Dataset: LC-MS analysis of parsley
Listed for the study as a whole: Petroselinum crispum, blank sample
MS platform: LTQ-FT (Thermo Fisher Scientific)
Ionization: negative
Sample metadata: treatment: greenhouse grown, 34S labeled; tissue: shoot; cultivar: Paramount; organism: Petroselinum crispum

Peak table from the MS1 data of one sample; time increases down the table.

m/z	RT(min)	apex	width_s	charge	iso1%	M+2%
442.0353	12.62	1.8e4	24	-	-	-
334.8777	12.62	1.7e4	6	-	-	-
356.4827	12.62	1.7e4	13	-	-	-
1021.3324	12.66	4.0e4	15	1	42	-
1013.3421	12.66	3.1e4	13	1	40	-
1011.3259	12.66	2.5e4	10	-	-	-
1085.3629	12.66	2.3e4	19	1	49	-
313.1144	12.66	2.0e4	17	-	-	-
748.2361	12.69	6.5e4	15	1	27	-
376.1100	12.69	5.8e4	6	1	18	-
750.2521	12.69	3.6e4	15	1	27	-
880.2788	12.69	3.1e4	13	1	30	-
613.9182	12.69	2.2e4	6	-	-	-
861.2952	12.69	2.2e4	19	1	32	67
580.1817	12.69	2.1e4	28	-	-	-
690.6567	12.69	2.0e4	6	-	-	-
1009.2260	12.69	1.9e4	11	-	-	-
667.1093	12.72	6.6e4	17	-	-	-
517.1639	12.72	3.7e4	26	1	16	-
770.1607	12.72	3.3e4	13	1	37	-
720.2414	12.72	2.7e4	11	-	-	-
1011.2422	12.72	2.0e4	13	1	29	-
812.1716	12.76	1.7e4	18	1	29	-
374.0941	12.80	4.7e4	7	1	27	-
521.1728	12.80	4.3e4	20	1	20	-
718.2261	12.80	4.2e4	20	1	25	-
1250.4193	12.80	3.7e4	13	1	46	-
507.0724	12.80	2.0e4	15	-	-	-
568.1737	12.80	2.0e4	14	1	23	-
519.1572	12.87	5.3e4	9	-	-	-
811.2362	12.87	3.6e4	14	1	28	-
878.2633	12.87	2.2e4	9	-	-	-
505.0569	12.91	5.5e4	9	-	-	-
207.0513	12.91	3.8e4	36	-	-	-
650.1191	12.91	3.8e4	14	1	22	-
859.2804	12.91	3.2e4	11	1	31	60
992.2364	12.91	2.8e4	9	-	-	-
688.2155	12.91	2.3e4	11	1	22	-
817.1623	12.91	2.2e4	7	-	-	-
274.1049	12.91	1.9e4	11	-	-	-
267.0727	12.91	1.7e4	16	-	-	-
609.1891	12.95	7.8e4	9	1	22	-
616.2213	12.95	7.6e4	9	1	21	-
847.1730	12.95	6.8e4	7	-	-	-
1031.3067	12.95	6.3e4	8	1	31	-
689.1903	12.95	6.0e4	9	1	29	-
958.3373	12.95	5.2e4	9	-	-	-
781.2029	12.95	5.2e4	9	-	-	-
951.3055	12.95	3.3e4	11	-	-	-
535.1525	12.95	3.0e4	13	1	22	-
921.2955	12.95	2.9e4	9	-	-	-
439.0864	12.95	2.8e4	11	-	-	-
581.5881	12.95	2.7e4	11	-	-	-
783.1888	12.95	2.3e4	11	-	-	-
849.2739	12.95	2.3e4	9	1	24	-
877.2681	12.95	1.9e4	6	-	-	-
1201.3967	12.95	1.8e4	6	-	-	-
819.2627	12.98	8.5e4	8	1	30	-
1161.3807	12.98	2.7e4	8	-	-	-
672.2005	13.02	1.9e4	10	-	-	-
1014.3178	13.02	1.8e4	12	1	42	-
581.6163	13.05	2.5e4	19	-	-	-
526.2252	13.05	2.5e4	12	-	-	-
729.2002	13.12	2.6e4	23	-	-	-
526.2171	13.12	2.3e4	17	-	-	-
729.2100	13.15	7.0e4	19	-	-	-
581.6049	13.15	2.7e4	23	-	-	-
650.0274	13.15	2.7e4	16	-	-	-
1413.4674	13.15	2.2e4	23	1	43	27
613.9168	13.15	2.1e4	12	-	-	-
690.6509	13.15	2.0e4	27	-	-	-
1071.3036	13.15	1.9e4	23	1	55	-
480.4579	13.15	1.8e4	16	-	-	-
736.6939	13.15	1.7e4	21	-	-	-
377.0861	13.19	4.6e4	33	1	15	32
727.2159	13.22	3.5e4	25	1	29	-
426.1259	13.22	2.0e4	19	-	-	-
387.1069	13.22	1.7e4	23	-	-	-
526.2076	13.26	3.4e4	28	-	-	-
1074.3567	13.26	2.2e4	15	-	-	-
404.0974	13.26	2.0e4	27	-	-	-
533.1370	13.33	2.1e4	14	-	-	-
733.2061	13.33	1.9e4	21	2	83	-
1233.4016	13.37	8.3e4	12	1	57	23
933.2942	13.37	6.2e4	10	1	41	-
1061.3201	13.37	3.8e4	12	1	39	28
904.2644	13.37	3.1e4	18	2	100	-
903.2680	13.37	2.0e4	12	-	-	-
551.1836	13.40	6.9e4	13	1	19	-
591.1782	13.40	5.6e4	11	1	21	-
566.1577	13.40	4.9e4	11	1	20	-
908.2733	13.40	3.6e4	8	-	-	-
845.2781	13.40	2.6e4	11	1	45	-
1123.3182	13.40	2.5e4	13	1	34	39
533.1483	13.40	1.8e4	9	-	-	-
711.2201	13.43	6.6e4	11	1	27	-
1053.3361	13.43	4.4e4	11	1	40	-
781.2033	13.43	4.2e4	16	1	34	-
783.1873	13.43	3.8e4	18	1	27	-
441.0722	13.43	3.4e4	38	-	-	-
533.1808	13.43	2.2e4	10	1	34	-
373.1351	13.43	1.9e4	20	-	-	-
399.1147	13.43	1.7e4	11	-	-	-
1379.4580	13.46	7.1e4	9	1	57	18
713.2356	13.46	2.7e4	11	-	-	-
985.2899	13.46	1.7e4	9	-	-	-
581.5726	13.49	5.0e4	9	-	-	-
526.1850	13.49	4.6e4	11	-	-	-
531.1570	13.49	4.3e4	26	1	20	47
649.9892	13.49	4.1e4	11	-	-	-
613.8808	13.49	3.9e4	9	-	-	-
480.4313	13.49	3.5e4	16	-	-	-
690.6123	13.49	3.3e4	11	-	-	-
552.4937	13.49	3.2e4	11	-	-	-
736.6534	13.49	2.8e4	11	-	-	-
441.9983	13.49	2.4e4	14	-	-	-
1447.4210	13.49	1.9e4	16	-	-	-
603.1253	13.49	1.9e4	13	-	-	-
409.2588	13.49	1.7e4	24	-	-	-
334.8496	13.49	1.7e4	16	-	-	-
925.2430	13.52	6.8e4	14	1	28	-
533.1602	13.52	5.9e4	20	1	37	-
1267.3597	13.52	4.8e4	14	1	48	33
613.8970	13.52	4.3e4	16	-	-	-
191.0579	13.52	3.4e4	18	-	-	-
736.6731	13.52	3.3e4	24	-	-	-
552.5090	13.52	3.2e4	17	-	-	-
480.4434	13.52	3.1e4	22	-	-	-
850.0005	13.52	2.3e4	11	-	-	-
442.0084	13.52	2.3e4	20	-	-	-
381.0422	13.52	1.9e4	18	-	-	-
356.4584	13.52	1.9e4	20	-	-	-
693.2087	13.52	1.9e4	14	-	-	-
565.1619	13.52	1.7e4	24	-	-	-
1004.5345	13.52	1.7e4	15	-	-	-
1105.3053	13.55	7.6e4	22	1	54	-
581.5874	13.55	4.9e4	18	-	-	-
526.1996	13.55	4.4e4	22	-	-	-
650.0070	13.55	4.4e4	16	-	-	-
690.6315	13.55	3.9e4	13	-	-	-
1104.9845	13.55	2.7e4	13	-	-	-
502.2789	13.55	2.1e4	20	-	-	-
334.8565	13.55	2.0e4	18	-	-	-
409.2681	13.55	1.9e4	20	-	-	-
1007.3280	13.59	2.6e4	16	1	38	-
502.2879	13.59	1.7e4	16	-	-	-
581.5795	13.62	5.4e4	28	-	-	-
526.1919	13.62	5.4e4	11	-	-	-
649.9980	13.62	4.9e4	28	-	-	-
613.8884	13.62	4.5e4	28	-	-	-
480.4376	13.62	3.7e4	11	-	-	-
552.5011	13.62	3.6e4	24	-	-	-
736.6624	13.62	3.5e4	26	-	-	-
442.0031	13.62	2.4e4	26	-	-	-
629.1015	13.62	2.2e4	13	-	-	-
381.0381	13.62	2.2e4	15	-	-	-
789.2823	13.62	2.0e4	20	-	-	-
667.2295	13.62	1.7e4	14	-	-	-
665.2140	13.66	9.3e4	20	1	23	-
605.1567	13.66	8.2e4	14	1	24	-
736.6819	13.66	3.6e4	14	-	-	-
179.0557	13.66	2.1e4	9	-	-	-
381.0462	13.66	1.8e4	22	-	-	-
1065.3343	13.66	1.7e4	12	-	-	-
947.2705	13.66	1.7e4	18	-	-	-
421.0754	13.69	9.1e4	20	1	19	7
581.5955	13.69	5.3e4	18	-	-	-
650.0166	13.69	4.9e4	18	-	-	-
526.2072	13.69	4.7e4	16	-	-	-
613.9052	13.69	4.6e4	14	-	-	-
480.4505	13.69	3.5e4	18	-	-	-
723.2190	13.69	2.6e4	8	-	-	-
442.0138	13.69	2.4e4	14	-	-	-
789.2993	13.69	2.1e4	22	-	-	-
356.4646	13.69	1.8e4	10	-	-	-
385.1251	13.73	2.4e4	14	-	-	-
677.2140	13.73	1.7e4	12	-	-	-
371.1196	13.76	6.6e4	18	1	11	-
751.1904	13.76	4.4e4	10	1	31	-
612.1894	13.76	3.9e4	10	-	-	-
637.2191	13.76	2.8e4	12	-	-	-
1093.3051	13.76	2.5e4	10	-	-	-
581.6147	13.76	2.4e4	10	-	-	-
526.2236	13.76	2.1e4	12	-	-	-
650.0506	13.76	1.9e4	12	-	-	-
179.0558	13.79	7.1e4	12	1	9	-
179.0564	13.79	5.6e4	10	1	11	-
409.0753	13.79	3.7e4	10	-	-	-
697.2399	13.79	3.2e4	8	-	-	-
863.2872	13.79	2.5e4	12	1	38	-
653.2142	13.79	2.2e4	19	-	-	-
545.1720	13.79	1.7e4	16	-	-	-
415.1093	13.83	7.2e4	14	1	13	-
209.0659	13.83	4.3e4	14	-	-	-
489.1827	13.86	5.7e4	12	1	25	-
781.2015	13.86	5.3e4	10	1	22	-
439.0859	13.86	4.2e4	10	-	-	-
341.1091	13.86	4.1e4	14	-	-	-
387.1145	13.86	3.9e4	13	1	13	-
519.1930	13.86	2.1e4	10	-	-	-
491.1619	13.86	1.7e4	12	-	-	-
609.1884	13.89	6.8e4	10	1	17	-
893.2974	13.89	6.4e4	10	1	43	13
799.2121	13.89	6.1e4	8	-	-	-
806.2563	13.89	4.5e4	8	-	-	-
267.0723	13.89	2.9e4	12	-	-	-
943.2542	13.89	2.0e4	11	-	-	-
537.2037	13.92	9.4e4	8	1	19	-
563.1828	13.92	7.0e4	11	1	23	-
457.0966	13.92	6.7e4	8	-	-	-
968.3089	13.92	6.3e4	8	-	-	-
191.0564	13.92	6.2e4	8	-	-	-
771.2401	13.92	5.9e4	9	1	33	-
857.2772	13.92	4.0e4	8	1	44	-
603.1250	13.92	3.5e4	9	1	22	-
625.2195	13.92	3.2e4	8	-	-	-
433.1200	13.92	3.0e4	8	-	-	-
353.1090	13.92	2.7e4	11	-	-	-
601.1381	13.92	2.5e4	10	-	-	-
477.1461	13.92	2.3e4	6	-	-	-
523.1882	13.92	1.9e4	10	-	-	-
576.2146	13.92	1.9e4	8	-	-	-
845.2770	13.92	1.8e4	12	-	-	-
1199.3918	13.92	1.7e4	8	-	-	-
1025.3398	13.92	1.7e4	12	1	51	-
813.2509	13.95	7.3e4	8	1	24	-
503.1619	13.95	6.2e4	13	1	21	-
945.2930	13.95	3.9e4	8	1	48	-
526.2210	13.95	2.9e4	8	-	-	-
581.6077	13.95	2.8e4	8	-	-	-
650.0300	13.95	2.8e4	9	-	-	-
613.9229	13.95	2.5e4	8	-	-	-
581.6152	13.95	2.4e4	13	-	-	-
419.1045	13.95	2.4e4	6	-	-	-
690.6601	13.95	2.2e4	7	-	-	-
736.7044	13.95	2.1e4	6	-	-	-
480.4629	13.95	2.0e4	8	-	-	-
1187.3922	13.95	1.9e4	8	-	-	-
741.2296	13.95	1.9e4	9	-	-	-
552.5309	13.95	1.9e4	6	-	-	-
650.0390	13.95	1.9e4	9	-	-	-
947.3080	13.99	8.0e4	5	1	36	-
815.2670	13.99	7.1e4	7	-	-	-
637.1829	13.99	5.0e4	25	-	-	-
1123.3412	13.99	4.7e4	5	-	-	-
736.6904	13.99	2.6e4	13	2	60	-
547.1517	13.99	2.3e4	7	-	-	-
985.2885	13.99	2.1e4	5	-	-	-
409.2783	13.99	1.7e4	38	-	-	-
943.2765	14.02	9.6e4	7	1	38	-
841.2449	14.02	8.5e4	7	1	33	-
838.1323	14.02	7.5e4	7	1	23	-
739.2136	14.02	4.7e4	11	1	21	-
1225.3722	14.02	4.5e4	7	1	45	-
649.1829	14.02	4.4e4	7	-	-	-
871.2556	14.02	4.2e4	7	1	27	-
737.2350	14.02	4.2e4	11	1	37	-
607.1727	14.02	4.0e4	21	-	-	-
473.1515	14.02	3.0e4	11	-	-	-
346.0560	14.02	2.8e4	9	-	-	-
1249.3733	14.02	2.4e4	7	-	-	-
443.1041	14.02	2.4e4	7	-	-	-
812.2397	14.02	2.3e4	11	-	-	-
499.1305	14.02	2.1e4	7	-	-	-
780.2112	14.02	1.9e4	13	-	-	-
941.2598	14.02	1.8e4	9	1	60	-
1212.3956	14.02	1.7e4	7	-	-	-
663.1981	14.02	1.7e4	22	-	-	-
603.1412	14.04	9.7e4	9	1	20	-
617.1203	14.04	6.9e4	10	1	21	-
497.1147	14.04	5.7e4	9	-	-	-
513.1097	14.04	5.6e4	9	-	-	-
957.2556	14.04	5.6e4	7	1	40	-
914.2716	14.04	4.8e4	9	1	35	-
675.1623	14.04	4.7e4	7	1	22	-
1014.1639	14.04	4.5e4	9	1	42	-
526.2011	14.04	4.3e4	9	-	-	-
581.5870	14.04	4.1e4	9	-	-	-
522.0879	14.04	4.1e4	7	-	-	-
981.2562	14.04	4.0e4	7	1	42	-
952.2513	14.04	3.9e4	9	1	33	-
650.0076	14.04	3.9e4	11	-	-	-
635.2037	14.04	3.6e4	13	-	-	-
613.8968	14.04	3.6e4	9	-	-	-
690.6364	14.04	3.2e4	9	-	-	-
552.5097	14.04	2.7e4	9	-	-	-
1381.2325	14.04	2.3e4	10	-	-	-
765.1934	14.04	2.3e4	8	-	-	-
1047.2875	14.04	2.3e4	8	-	-	-
850.0087	14.04	1.9e4	5	-	-	-
926.2555	14.04	1.7e4	8	-	-	-
306.0766	14.07	7.6e4	10	-	-	-
471.1356	14.07	7.5e4	11	-	-	-
484.1043	14.07	5.9e4	10	-	-	-
646.1569	14.07	4.6e4	8	-	-	-
261.0731	14.07	4.5e4	11	-	-	-
617.1517	14.07	4.4e4	8	-	-	-
615.1558	14.07	3.8e4	10	-	-	-
427.1093	14.07	3.1e4	11	-	-	-
613.1404	14.07	3.1e4	11	1	24	103
482.1087	14.07	2.7e4	10	-	-	-
644.1609	14.07	2.7e4	6	-	-	-
928.2502	14.07	2.6e4	8	1	41	-
633.1879	14.07	2.6e4	8	-	-	-
437.1049	14.07	2.3e4	10	-	-	-
736.1873	14.07	2.2e4	6	1	70	-
295.1036	14.07	1.9e4	8	-	-	-
750.1671	14.07	1.8e4	8	-	-	-
570.1523	14.07	1.8e4	6	-	-	-
397.0625	14.07	1.7e4	8	-	-	-
581.5699	14.11	2.7e4	24	-	-	-
649.9936	14.11	2.3e4	10	-	-	-
613.8834	14.11	2.1e4	21	-	-	-
690.6191	14.11	1.7e4	11	-	-	-
637.2193	14.14	2.5e4	15	1	21	-
650.1876	14.14	2.1e4	18	-	-	-
777.1930	14.14	1.7e4	15	1	36	-
517.1409	14.18	5.4e4	16	1	22	-
203.0198	14.22	2.1e4	7	-	-	-
379.0518	14.37	2.6e4	33	-	-	-
374.9972	14.41	2.1e4	29	-	-	-
445.0025	14.53	9.3e4	24	1	14	7
707.1879	14.53	2.5e4	36	1	29	9
407.0467	14.58	7.8e4	19	1	16	-
649.0290	14.58	3.7e4	19	1	29	8
749.1612	14.58	2.0e4	19	1	25	-
787.1170	14.62	7.6e4	24	1	26	7
1129.2330	14.66	2.1e4	27	1	41	25
888.2539	14.66	1.7e4	37	-	-	-
887.2504	14.78	5.8e4	34	-	-	-
717.1127	14.78	1.8e4	37	1	22	-
445.1198	14.82	2.1e4	31	1	18	-
647.2036	14.94	2.5e4	38	1	27	7
515.1253	15.04	2.6e4	26	1	20	5
647.1076	15.04	1.8e4	33	1	21	-
533.1723	15.08	1.8e4	36	1	20	-
685.1828	15.13	2.3e4	56	1	32	-
191.0198	15.25	2.3e4	12	-	-	-
441.0721	15.37	1.9e4	99	-	-	-
875.2509	15.42	2.4e4	61	1	36	-
1105.2331	15.46	1.8e4	45	-	-	-
191.0201	15.51	3.6e4	13	1	7	-
695.1882	15.51	2.9e4	53	1	26	7
387.1144	15.51	2.0e4	41	-	-	-
763.1171	15.59	7.5e4	45	1	22	5
191.0199	15.59	3.9e4	53	1	6	1
191.0194	15.59	3.8e4	42	1	6	1
613.0294	15.59	1.8e4	43	1	18	-
421.0025	15.64	9.3e4	45	1	10	6
650.9851	15.64	2.2e4	42	1	21	13
387.1144	16.13	5.8e4	33	1	13	2
341.1091	16.13	4.3e4	33	1	11	2
779.0807	16.13	3.2e4	13	1	22	7
436.9661	16.13	2.3e4	13	1	10	-
721.0762	16.18	2.4e4	13	1	23	7
533.1723	16.18	2.2e4	16	1	15	6
387.1143	17.82	2.6e4	44	-	-	-
517.1407	18.35	2.6e4	85	1	20	-
661.1823	18.55	1.9e4	169	-	-	-
387.1143	19.95	2.8e4	102	1	12	-
549.1666	20.38	6.6e4	18	1	17	3
503.1613	20.38	5.4e4	18	1	15	3
643.1722	20.38	2.4e4	44	1	24	-
637.1829	20.38	1.7e4	18	1	24	5
603.1777	20.61	4.2e4	16	1	20	-
297.1193	20.61	3.8e4	15	1	8	-
343.1247	20.61	3.1e4	12	1	10	-
563.1831	20.61	2.5e4	14	1	22	-
519.1569	20.61	1.9e4	14	1	19	-
346.0560	20.66	3.1e4	9	1	6	-
943.2782	20.66	2.1e4	7	-	-	-
662.1013	20.69	4.4e4	12	1	23	4
646.1572	20.69	4.3e4	9	1	21	-
431.1772	20.69	4.0e4	9	1	17	-
914.2728	20.69	3.4e4	9	-	-	-
737.2352	20.69	2.6e4	9	1	65	-
261.0732	20.69	2.1e4	9	-	-	-
644.1618	20.69	2.0e4	7	-	-	-
796.1592	20.69	1.9e4	6	-	-	-
441.0888	20.69	1.7e4	12	1	22	-
563.2194	20.72	2.2e4	9	-	-	-
475.1670	20.72	2.2e4	9	1	16	-
191.0193	20.96	2.0e4	18	1	7	4
203.0199	20.96	1.8e4	15	1	6	-
191.0198	21.01	2.4e4	22	1	6	3
421.0024	21.06	2.6e4	19	1	11	-
191.0200	21.06	2.2e4	22	1	7	3
295.1034	21.28	6.3e4	21	1	9	1
615.1357	23.41	4.3e4	25	1	19	3
613.1400	23.41	3.8e4	25	1	18	-
661.1823	24.97	4.8e4	59	1	24	5
389.1090	25.54	2.9e4	69	1	15	-
473.1332	25.54	2.8e4	12	1	15	-
645.1882	25.59	5.6e4	60	1	23	-
359.0985	25.59	2.7e4	15	1	12	-
387.0933	25.97	7.8e4	14	1	13	2
536.1127	25.97	2.3e4	31	1	19	2
477.1251	25.97	2.2e4	60	1	17	-
339.1298	26.06	6.8e4	14	1	11	-
385.1353	26.06	4.6e4	14	1	12	-
